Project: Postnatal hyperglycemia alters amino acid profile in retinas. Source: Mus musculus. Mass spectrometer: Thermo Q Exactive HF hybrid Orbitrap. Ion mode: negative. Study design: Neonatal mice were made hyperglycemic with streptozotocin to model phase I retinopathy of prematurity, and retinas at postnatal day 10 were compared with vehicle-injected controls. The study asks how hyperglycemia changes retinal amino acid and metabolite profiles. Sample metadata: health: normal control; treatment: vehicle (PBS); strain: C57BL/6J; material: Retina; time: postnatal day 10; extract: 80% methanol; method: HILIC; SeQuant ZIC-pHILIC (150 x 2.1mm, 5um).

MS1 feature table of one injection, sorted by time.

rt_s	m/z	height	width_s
1573	366.844	3.3e4	28
1573	432.816	2.5e4	26
1573	94.962	2.4e4	25
1573	194.951	1.6e4	15
1574	244.905	1.2e5	46
1574	344.853	2.7e4	69
1576	288.895	2.4e4	47
1578	93.018	5.0e4	10
1578	278.881	2.6e4	54
1578	94.996	2.4e4	26
1578	91.036	2.0e4	11
1580	310.877	6.8e4	59
1582	114.935	3.5e4	26
1582	410.825	1.7e4	59
1584	350.870	4.3e4	51
1588	416.842	2.8e4	62
1588	94.963	2.5e4	11
1589	93.018	5.0e4	7
1593	94.996	2.4e4	17
1593	194.951	2.2e4	18
1593	91.036	2.0e4	12
1598	106.040	3.5e4	14
1600	116.927	8.3e4	39
1600	93.018	5.5e4	10
1600	154.946	3.3e4	66
1602	94.962	2.4e4	11
1602	91.005	2.0e4	11
1603	94.997	1.8e4	12
1607	93.018	5.0e4	15
1607	91.006	1.8e4	6
1609	91.039	2.6e4	17
1610	91.036	2.1e4	11
1623	93.018	4.8e4	8
1624	96.959	1.4e5	101
1625	91.039	2.4e4	25
1629	94.963	2.4e4	17
1635	93.018	5.3e4	29
1635	114.935	3.5e4	81
1642	154.946	3.2e4	11
1643	94.962	2.4e4	17
1643	91.005	2.0e4	12
1645	96.959	1.4e5	53
1645	94.997	1.8e4	10
1649	91.039	2.4e4	23
1652	94.996	2.4e4	11
1656	91.005	2.1e4	10
1658	94.996	2.0e4	8
1660	93.018	5.2e4	15
1665	91.039	2.3e4	14
1672	94.963	2.3e4	11
1672	94.996	1.9e4	7
1674	91.006	1.9e4	10
1676	93.018	5.5e4	12
1676	94.996	2.3e4	8
1682	91.005	2.0e4	10
1685	91.039	2.6e4	14
1686	94.963	2.1e4	11
1687	114.935	3.3e4	26
1689	94.996	2.3e4	19
1696	93.018	5.7e4	26
1696	91.005	2.1e4	18
1700	94.963	2.1e4	18
1704	92.024	3.8e4	77
1704	91.038	2.5e4	77
1707	114.935	3.2e4	48
1707	94.996	2.0e4	11
1708	106.040	1.1e5	23
1708	94.963	2.3e4	12
1721	94.963	2.2e4	18
1723	91.005	2.1e4	18
1725	92.020	8.8e4	963
1730	93.018	6.0e4	14
1732	94.996	2.3e4	8
1732	91.037	2.1e4	18
1733	154.946	3.3e4	43
1734	107.035	1.6e4	36
1743	94.996	1.9e4	15
1747	91.036	2.0e4	6
1759	91.005	2.1e4	8
1759	94.962	2.1e4	8
1763	91.006	1.9e4	17
1765	93.018	5.1e4	8
1772	91.039	2.5e4	19
1781	94.962	2.2e4	11
1781	91.005	2.2e4	11
1788	93.018	5.7e4	11
1794	91.005	2.0e4	14
